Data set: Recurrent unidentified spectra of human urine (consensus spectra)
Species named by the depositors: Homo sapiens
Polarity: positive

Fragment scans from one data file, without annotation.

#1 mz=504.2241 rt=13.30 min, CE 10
Dominant (20-100%): 504.2235. Intermediate (5-20%): 444.0430. Minor (0-5%): 66.9365; 68.9987; 83.9983; 99.9139; 133.8548; 144.9059; 213.0616; 265.2660; 310.1805; 328.1904; 384.7056; 403.8067.

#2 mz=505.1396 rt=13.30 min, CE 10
Dominant (20-100%): 505.1395. Intermediate (5-20%): 445.2179. Minor (0-5%): 109.9128; 141.0918; 178.2270; 315.9212; 392.8892; 443.2126; 444.2154.

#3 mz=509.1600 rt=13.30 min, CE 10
Dominant (20-100%): 509.1584. Minor (0-5%): 80.0842; 230.7910; 232.8988; 259.1720; 287.6974; 310.2739; 328.8925; 433.9520; 455.1901; 464.4062.

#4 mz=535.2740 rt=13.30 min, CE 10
Dominant (20-100%): 279.1313. Intermediate (5-20%): 280.1350.

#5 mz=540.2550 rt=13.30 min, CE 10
Dominant (20-100%): 540.2548. Intermediate (5-20%): 522.2442. Minor (0-5%): 72.0426; 191.9477; 213.1234; 233.0295; 261.0805; 287.1111; 318.1186; 320.8360; 321.9888; 441.8697; 490.0380; 536.1027.

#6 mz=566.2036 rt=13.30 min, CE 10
Dominant (20-100%): 451.1757; 566.2032. Intermediate (5-20%): 310.0602; 382.1051; 394.1054; 522.2126. Minor (0-5%): 266.0698; 337.1072; 383.1121; 395.1086; 452.1789; 464.1827; 465.1420; 523.2180.

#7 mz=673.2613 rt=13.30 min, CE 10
Dominant (20-100%): 673.2627. Minor (0-5%): 122.9108; 122.9212; 149.9030; 169.1706; 266.7732; 298.8926; 372.3454; 398.2688; 446.0488; 450.1363; 457.2721; 629.9764; 642.7960.

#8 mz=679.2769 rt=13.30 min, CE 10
Dominant (20-100%): 679.2782. Minor (0-5%): 122.9598; 132.8910; 191.1931; 280.9471; 341.0298; 348.6541; 367.9934; 504.4013; 517.3173; 542.5075; 567.2710; 644.6786; 651.0365.

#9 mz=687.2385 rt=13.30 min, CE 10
Dominant (20-100%): 511.2065; 687.2396. Minor (0-5%): 74.0374; 81.8923; 92.0038; 229.1492; 233.2953; 279.2177; 297.3333; 328.1454; 348.8356; 641.7075; 651.5927; 678.6862.

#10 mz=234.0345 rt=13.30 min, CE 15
Dominant (20-100%): 211.0186; 229.0292. Intermediate (5-20%): 105.0337; 211.0646; 234.0345. Minor (0-5%): 183.0231; 193.0172; 193.0539; 201.0345; 210.9510; 211.9770; 216.0338; 225.0344; 229.0745.

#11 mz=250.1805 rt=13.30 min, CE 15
Dominant (20-100%): 58.0653; 250.1789. Intermediate (5-20%): 189.9718; 204.1029; 207.9812; 226.8972; 226.9203; 227.0211; 227.0591; 232.0983; 232.1331; 233.0838; 245.0692. Minor (0-5%): 208.9763.

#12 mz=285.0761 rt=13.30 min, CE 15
Dominant (20-100%): 285.0760. Minor (0-5%): 284.2293; 284.2950; 285.1848; 285.2985.

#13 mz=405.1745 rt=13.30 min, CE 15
Dominant (20-100%): 229.1416; 405.1739. Intermediate (5-20%): 229.0823; 229.0973; 229.1084. Minor (0-5%): 61.0399; 114.0664; 149.0964; 211.0966; 331.0675; 345.0895; 359.0616; 364.0536; 387.0567.

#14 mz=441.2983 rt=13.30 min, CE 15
Dominant (20-100%): 441.2983. Intermediate (5-20%): 265.1069. Minor (0-5%): 103.9023; 121.8512; 181.7897; 212.9297; 247.0971; 265.1542; 316.1302; 327.7560; 356.9324; 360.9307; 381.0861; 396.9280.

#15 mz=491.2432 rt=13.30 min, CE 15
Dominant (20-100%): 491.2432. Minor (0-5%): 66.9541; 92.0912; 107.8522; 219.0179; 287.2140; 315.0862; 315.1237; 331.1118; 402.6960; 432.0995; 454.2792; 467.1897; 487.0358.

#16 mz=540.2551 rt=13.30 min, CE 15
Dominant (20-100%): 522.2448; 540.2546. Intermediate (5-20%): 285.0759; 410.1779. Minor (0-5%): 205.9715; 213.1228; 234.9496; 286.9757; 332.1048; 362.1368; 372.6802; 410.1129; 433.6856; 464.3488.

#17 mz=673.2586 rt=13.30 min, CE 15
Dominant (20-100%): 673.2627. Intermediate (5-20%): 497.2361. Minor (0-5%): 117.1220; 127.9255; 151.0557; 164.1264; 339.0096; 356.8008; 367.8425; 462.2047; 551.0256; 558.8264; 570.5947.

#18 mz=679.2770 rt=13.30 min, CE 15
Dominant (20-100%): 679.2781. Intermediate (5-20%): 483.2387. Minor (0-5%): 141.8499; 171.9489; 251.2399; 439.7486; 459.2811; 460.2844; 503.2466; 521.2109; 547.6181; 563.5645; 598.2935; 606.3531.

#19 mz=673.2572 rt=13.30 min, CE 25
Dominant (20-100%): 277.0961; 497.2337; 673.2617. Intermediate (5-20%): 233.0700; 303.1117; 321.1224; 409.1760; 453.2010. Minor (0-5%): 251.0808; 259.0856; 347.1384; 365.1495; 391.1648; 655.2498.

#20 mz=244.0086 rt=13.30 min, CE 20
Dominant (20-100%): 105.0338; 220.9927; 234.0441; 244.0087. Intermediate (5-20%): 116.9665; 139.9824; 216.0343; 226.1806. Minor (0-5%): 201.1275; 202.9825; 235.0084.

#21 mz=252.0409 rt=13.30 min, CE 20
Dominant (20-100%): 163.9881; 181.9991; 208.0145; 210.0589; 228.9129; 229.0385; 229.0753; 252.0408. Intermediate (5-20%): 205.9986; 210.9038; 228.9242; 247.0498; 247.0857; 250.0254.

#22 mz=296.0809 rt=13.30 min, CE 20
Dominant (20-100%): 255.0544; 273.0650; 291.0756. Intermediate (5-20%): 211.0645; 213.0437; 229.0751; 253.9988. Minor (0-5%): 210.9929; 231.0544; 232.9286.

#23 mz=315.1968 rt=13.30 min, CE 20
Dominant (20-100%): 187.1119; 251.8989; 315.1956. Intermediate (5-20%): 233.8883; 250.9012; 269.1902; 269.9094; 297.1847. Minor (0-5%): 74.0058; 86.0964; 120.0112; 147.0805; 232.9278; 268.9112.

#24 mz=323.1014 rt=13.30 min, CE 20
Dominant (20-100%): 277.0961. Intermediate (5-20%): 251.0804. Minor (0-5%): 233.0696; 236.0005; 295.1063; 323.1055.

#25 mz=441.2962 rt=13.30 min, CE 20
Dominant (20-100%): 441.2979. Intermediate (5-20%): 265.1063. Minor (0-5%): 51.0263; 68.0162; 85.8740; 179.0832; 219.1023; 226.9041; 247.0970; 270.1792; 312.6641; 341.6618; 361.0222; 428.3245.

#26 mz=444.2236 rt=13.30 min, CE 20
Dominant (20-100%): 268.1916; 444.2237. Minor (0-5%): 102.8489; 105.0487; 136.9192; 212.7720; 251.1858; 290.2589; 319.3790; 327.3775; 346.9132; 375.6695; 383.4125; 439.8470.

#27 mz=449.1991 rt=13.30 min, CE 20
Dominant (20-100%): 273.1674; 449.2002. Intermediate (5-20%): 273.0743; 273.1106. Minor (0-5%): 116.8549; 158.8857; 174.8273; 198.9135; 266.1505; 369.1231.

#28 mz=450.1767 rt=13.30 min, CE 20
Dominant (20-100%): 274.1439; 450.1752. Intermediate (5-20%): 273.1670; 274.1074; 274.1706. Minor (0-5%): 62.8869; 162.8871; 186.7750; 200.9778; 237.0223; 333.9744; 335.0430; 372.0440; 377.3794.

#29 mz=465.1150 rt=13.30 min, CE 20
Dominant (20-100%): 229.0500. Intermediate (5-20%): 289.1417; 405.0827. Minor (0-5%): 61.0398; 141.0185; 205.1432; 225.0810; 289.1045; 377.0578; 419.0437; 437.0570.

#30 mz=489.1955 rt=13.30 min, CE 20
Dominant (20-100%): 313.1624; 489.1943. Minor (0-5%): 86.0962; 148.0699; 184.9867; 272.9441; 298.8784; 313.1320; 339.3077; 360.8334; 386.9073; 418.0212.

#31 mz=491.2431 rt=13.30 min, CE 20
Dominant (20-100%): 491.2430. Intermediate (5-20%): 315.0854. Minor (0-5%): 83.0087; 191.1067; 209.1174; 311.1497; 315.1205; 315.1388; 318.2350; 364.3258; 368.3525; 412.0187; 424.7805; 432.1000.

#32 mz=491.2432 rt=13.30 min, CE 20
Dominant (20-100%): 432.1008; 491.2427. Intermediate (5-20%): 178.2272; 315.0845. Minor (0-5%): 191.1070; 218.0077; 224.8525; 226.7751; 247.2340; 287.1920; 302.1662; 315.1357; 382.1469; 483.7094.

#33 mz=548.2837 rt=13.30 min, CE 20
Dominant (20-100%): 548.2842. Intermediate (5-20%): 126.0458; 131.9861; 143.9151; 151.1394; 249.9486; 328.3420; 373.0904; 395.0806. Minor (0-5%): 222.8227; 263.8531; 350.0496; 408.3369; 516.6254.

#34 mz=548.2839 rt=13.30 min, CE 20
Dominant (20-100%): 548.2837. Minor (0-5%): 57.9889; 105.9315; 130.0944; 174.0834; 400.7919; 423.7547; 458.0870; 497.9811; 504.2947.

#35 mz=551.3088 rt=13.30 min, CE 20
Dominant (20-100%): 551.3087. Intermediate (5-20%): 178.0320; 178.2247; 490.1176; 509.2870. Minor (0-5%): 138.0537; 138.9638; 169.8444; 321.3371; 378.7343; 383.0664; 393.4319; 446.2117; 534.2809.

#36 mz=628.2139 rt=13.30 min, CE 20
Dominant (20-100%): 298.0529; 303.1737; 331.1689; 628.2131. Intermediate (5-20%): 86.0964; 372.1956; 553.1821. Minor (0-5%): 63.8986; 268.1371; 321.8519; 352.9723; 400.1918; 411.1367; 428.4818.

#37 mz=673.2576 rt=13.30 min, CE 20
Dominant (20-100%): 497.2363; 673.2623. Minor (0-5%): 50.0646; 89.9390; 104.1388; 146.1109; 179.0363; 406.0972; 464.8675; 523.4542; 627.0932.

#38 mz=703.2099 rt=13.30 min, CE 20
Dominant (20-100%): 527.1788. Minor (0-5%): 189.0043; 229.1612; 446.6904; 524.1652; 631.0150; 643.1775.

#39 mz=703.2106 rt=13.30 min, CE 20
Dominant (20-100%): 527.1789. Minor (0-5%): 187.7971.

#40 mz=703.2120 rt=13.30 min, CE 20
Dominant (20-100%): 527.1790. Minor (0-5%): 103.8601; 165.9393; 178.2258; 295.3171; 420.2732; 449.3304; 527.1321; 602.5350.

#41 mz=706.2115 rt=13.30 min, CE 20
Dominant (20-100%): 530.1785. Intermediate (5-20%): 529.1796. Minor (0-5%): 277.8214; 629.4493; 641.2717.

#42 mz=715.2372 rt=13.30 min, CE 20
Dominant (20-100%): 715.2375. Intermediate (5-20%): 87.9987; 152.0494; 188.1219; 231.9880; 353.2522; 376.7056; 431.6840; 513.7758; 524.7421; 693.3412; 696.7322. Minor (0-5%): 100.0472; 631.7478.

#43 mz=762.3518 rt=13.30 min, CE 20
Dominant (20-100%): 114.0664. Minor (0-5%): 51.9904; 154.1147; 156.1315; 259.8423; 285.7014; 380.9194; 433.8952; 495.5181; 551.8873; 713.7430.

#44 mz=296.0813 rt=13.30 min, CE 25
Dominant (20-100%): 211.0647; 213.0438; 255.0545; 273.0651; 291.0758. Intermediate (5-20%): 229.0752; 231.0546. Minor (0-5%): 170.1179; 178.2256; 193.0541; 195.0332; 214.1232; 237.0442; 278.1751.

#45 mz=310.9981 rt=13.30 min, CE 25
Dominant (20-100%): 164.9846; 182.9950; 185.0108; 264.9665. Intermediate (5-20%): 56.9652; 89.0596; 167.0002; 203.0211; 247.0242. Minor (0-5%): 246.9569.

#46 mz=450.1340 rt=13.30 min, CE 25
Dominant (20-100%): 373.1640; 406.1438; 450.1344. Intermediate (5-20%): 178.2249; 274.1065; 274.1448; 372.1573; 373.0872; 389.1170; 433.1064. Minor (0-5%): 274.1711; 291.2145; 319.1306; 428.0692.

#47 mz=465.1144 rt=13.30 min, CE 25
Dominant (20-100%): 229.0500. Intermediate (5-20%): 405.0836. Minor (0-5%): 61.0397; 85.0286; 87.9312; 141.0186; 236.0307; 244.8199; 282.7790; 289.1043; 289.1419; 315.2398; 371.8100; 385.3178.

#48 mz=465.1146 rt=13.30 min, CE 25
Dominant (20-100%): 229.0500. Intermediate (5-20%): 289.1411. Minor (0-5%): 141.0183; 383.2144; 405.0813; 419.0456; 437.0546.

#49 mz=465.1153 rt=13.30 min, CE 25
Dominant (20-100%): 229.0500. Minor (0-5%): 237.0804; 255.0542; 273.0645; 279.0555; 289.1064; 289.1412; 299.0808; 308.6704; 331.0497; 349.0607; 392.1093; 419.0454; 437.0566.

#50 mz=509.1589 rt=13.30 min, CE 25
Dominant (20-100%): 509.1583. Minor (0-5%): 56.9339; 82.9162; 118.9068; 169.8902; 217.8143; 228.9807; 233.0260; 291.1022; 305.1837; 333.0959; 395.1100; 402.7014; 483.1392.

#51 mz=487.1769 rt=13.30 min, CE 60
Dominant (20-100%): 429.1709. Intermediate (5-20%): 151.0341; 178.2275; 215.0589; 239.0865; 243.1205; 283.1122; 361.1833; 389.1789. Minor (0-5%): 107.0079; 118.9715; 195.0604; 265.1016; 287.1471.

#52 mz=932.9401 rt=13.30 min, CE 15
Dominant (20-100%): 300.1561; 440.2152. Intermediate (5-20%): 116.8483; 275.0742; 325.1879; 412.2199; 422.2030; 441.1018; 441.2166; 470.2268; 497.2362; 699.5452; 778.5303; 797.5738.

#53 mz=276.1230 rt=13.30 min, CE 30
Dominant (20-100%): 55.0530; 69.0687; 83.0845; 130.0490; 147.0756; 197.0181; 203.0335; 226.8933; 251.1065; 269.1172. Intermediate (5-20%): 84.0433; 166.0491; 208.8827; 221.0441.

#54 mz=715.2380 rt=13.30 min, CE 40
Dominant (20-100%): 279.0814; 287.1463; 319.0744; 323.1077; 517.2228; 539.2053. Intermediate (5-20%): 243.1198; 275.0477; 331.1723; 363.1004; 367.1326; 451.1524; 559.2336; 715.2365.

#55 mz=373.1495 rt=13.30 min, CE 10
Dominant (20-100%): 197.1170; 373.1493.

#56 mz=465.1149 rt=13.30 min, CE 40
Dominant (20-100%): 229.0499. Intermediate (5-20%): 279.0544; 407.1898. Minor (0-5%): 61.0397; 85.0285; 113.0235; 141.0183; 185.0601; 200.0782; 261.0438; 275.1106.

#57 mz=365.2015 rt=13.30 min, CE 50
Dominant (20-100%): 75.0265; 320.1794. Intermediate (5-20%): 292.1471. Minor (0-5%): 56.9648; 84.0808; 84.9597; 120.0808; 131.0856; 143.0493; 172.9518; 179.0018; 197.0121; 246.1612; 347.7907.

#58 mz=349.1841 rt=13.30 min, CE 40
Dominant (20-100%): 349.1840. Minor (0-5%): 84.0809; 84.9601; 105.0336; 142.0172; 160.0284; 181.1028; 197.0129; 227.0589; 239.2442; 242.0481; 256.8941; 267.1760; 336.1475.

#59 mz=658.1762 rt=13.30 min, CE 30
Dominant (20-100%): 248.0333; 263.0570; 306.0389; 350.0650; 364.0807; 394.0914; 483.1517. Intermediate (5-20%): 262.0126; 292.0597; 307.0831; 380.1119; 425.1459; 439.1253; 452.1332.

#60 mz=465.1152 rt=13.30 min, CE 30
Dominant (20-100%): 229.0501. Intermediate (5-20%): 279.0540; 349.0595. Minor (0-5%): 61.0398; 141.0185; 261.0440; 289.1061; 289.1425; 303.0551; 321.0651; 331.0484.

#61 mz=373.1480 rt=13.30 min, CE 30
Dominant (20-100%): 197.1153. Intermediate (5-20%): 199.0219. Minor (0-5%): 68.0682; 79.0604; 89.0598; 91.0579; 101.9356; 143.9873; 147.0771; 150.9561; 179.1047; 197.0463; 204.0747; 300.1360.

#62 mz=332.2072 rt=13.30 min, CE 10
Dominant (20-100%): 332.2071. Minor (0-5%): 273.1335.

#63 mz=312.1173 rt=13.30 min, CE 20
Dominant (20-100%): 312.1169. Intermediate (5-20%): 269.0746. Minor (0-5%): 130.1088; 190.0842; 243.0588; 248.9009; 266.1622; 284.1726; 288.9277.

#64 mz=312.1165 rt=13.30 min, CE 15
Dominant (20-100%): 312.1167. Minor (0-5%): 190.0839; 264.1493.

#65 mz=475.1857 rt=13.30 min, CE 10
Dominant (20-100%): 475.1855. Minor (0-5%): 257.0706; 275.0805; 400.0634; 415.1643.

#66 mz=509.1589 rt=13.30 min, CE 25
Dominant (20-100%): 509.1584.

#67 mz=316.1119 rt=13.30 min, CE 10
Dominant (20-100%): 316.1116. Minor (0-5%): 182.0637; 275.0427; 293.0530.

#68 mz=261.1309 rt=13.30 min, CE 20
Dominant (20-100%): 261.1312.

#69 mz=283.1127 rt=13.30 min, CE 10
Dominant (20-100%): 283.1128. Minor (0-5%): 282.2192; 283.2227.

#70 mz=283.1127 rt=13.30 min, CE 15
Dominant (20-100%): 283.1128. Minor (0-5%): 282.2194; 283.2232.

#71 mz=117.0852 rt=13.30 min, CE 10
Dominant (20-100%): 117.0851. Intermediate (5-20%): 75.9356; 93.9462. Minor (0-5%): 89.0904; 98.9616; 107.1009; 111.9567.

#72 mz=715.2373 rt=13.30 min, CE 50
Dominant (20-100%): 239.0861; 275.0475; 279.0811; 287.1462; 319.0736; 323.1074; 367.1335; 517.2228. Intermediate (5-20%): 195.0597; 243.1197; 283.1124; 363.0999; 411.1601; 455.1859.

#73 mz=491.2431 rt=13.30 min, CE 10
Dominant (20-100%): 491.2428. Minor (0-5%): 491.1197; 491.1709; 491.1749.

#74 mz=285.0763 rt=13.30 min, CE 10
Dominant (20-100%): 285.0760. Minor (0-5%): 262.0191.

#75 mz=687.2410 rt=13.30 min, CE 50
Dominant (20-100%): 163.0275; 189.0432; 207.0538; 233.0694; 277.0956. Intermediate (5-20%): 145.0170; 177.0431; 247.0853; 251.0799; 259.0850; 321.1219; 365.1479; 409.1748; 511.2063.

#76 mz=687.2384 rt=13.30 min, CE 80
Dominant (20-100%): 56.9650; 100.9912; 119.0017; 133.0174; 137.0123; 163.0279; 181.0385; 207.0541. Intermediate (5-20%): 145.0174; 151.0279; 161.0124; 177.0433; 189.0435; 233.0695.

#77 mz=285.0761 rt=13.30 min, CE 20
Dominant (20-100%): 285.0758. Minor (0-5%): 262.0195; 270.0530.

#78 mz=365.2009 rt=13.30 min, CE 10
Dominant (20-100%): 365.2004. Minor (0-5%): 189.0548; 189.0899.

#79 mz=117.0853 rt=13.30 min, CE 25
Dominant (20-100%): 75.9357; 93.9463; 111.9569; 117.0854. Intermediate (5-20%): 57.9351; 115.0546. Minor (0-5%): 56.9651; 72.9374; 75.0636; 80.9454; 89.0388; 89.0905; 90.9481; 91.0545.

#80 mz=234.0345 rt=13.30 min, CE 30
Dominant (20-100%): 97.0079; 183.0236; 201.0344; 211.0185; 211.0644; 229.0291. Intermediate (5-20%): 56.9649; 78.9973; 84.9600; 105.0337; 130.0652; 167.0286; 185.0392; 229.0748.

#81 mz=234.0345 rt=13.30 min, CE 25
Dominant (20-100%): 211.0185; 211.0645; 229.0291. Intermediate (5-20%): 97.0079; 105.0339; 183.0236; 201.0343; 229.0751. Minor (0-5%): 56.9650; 78.9973; 84.9599; 185.0393; 193.0539; 210.9509.

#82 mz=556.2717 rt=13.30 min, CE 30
Dominant (20-100%): 114.0665.

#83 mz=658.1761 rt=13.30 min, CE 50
Dominant (20-100%): 192.0071; 204.0072; 205.0150; 219.0307; 222.0177; 248.0332; 249.0412; 263.0569; 293.0675; 306.0390; 307.0831; 337.0938; 381.1200; 425.1465.

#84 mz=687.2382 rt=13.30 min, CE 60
Dominant (20-100%): 56.9649; 119.0017; 145.0173; 163.0279; 177.0435; 189.0435; 207.0541; 233.0697; 277.0960. Intermediate (5-20%): 100.9912; 133.0174; 221.0696; 247.0851; 251.0804.

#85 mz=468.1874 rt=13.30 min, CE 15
Dominant (20-100%): 292.1549; 468.1867.

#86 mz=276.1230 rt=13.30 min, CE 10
Dominant (20-100%): 221.0862; 276.1230. Minor (0-5%): 55.0533; 83.0847; 130.0492; 147.0759; 234.9646; 234.9909; 251.1067; 252.0907; 252.8727; 257.1495; 259.0993; 269.1172.

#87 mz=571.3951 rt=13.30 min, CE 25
Dominant (20-100%): 286.1994. Intermediate (5-20%): 287.2028. Minor (0-5%): 227.1256.

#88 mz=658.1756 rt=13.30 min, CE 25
Dominant (20-100%): 350.0650; 380.1121; 394.0914; 452.1336; 482.1439; 483.1515. Intermediate (5-20%): 248.0333; 262.0125; 292.0596; 306.0388; 307.0829; 336.0857; 364.0807; 439.1260.

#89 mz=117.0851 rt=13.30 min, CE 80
Dominant (20-100%): 58.9328; 75.9355; 93.9461. Intermediate (5-20%): 57.9349; 63.9424; 111.9566. Minor (0-5%): 55.9345; 56.9649; 59.9304; 63.0230; 65.0387; 72.9372; 89.0387.

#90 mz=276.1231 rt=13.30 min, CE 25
Dominant (20-100%): 55.0530; 69.0687; 83.0844; 130.0490; 147.0756; 166.0492; 197.0181; 221.0861; 251.1065; 269.1172. Intermediate (5-20%): 226.8933; 252.8725; 253.8806; 257.1494.

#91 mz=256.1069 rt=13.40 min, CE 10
Dominant (20-100%): 256.1069. Intermediate (5-20%): 205.0911; 227.1042; 239.1492. Minor (0-5%): 161.0648; 183.0780; 203.0755; 212.0807; 214.9177; 218.0988; 225.0886; 232.9281; 234.0938; 250.9389.
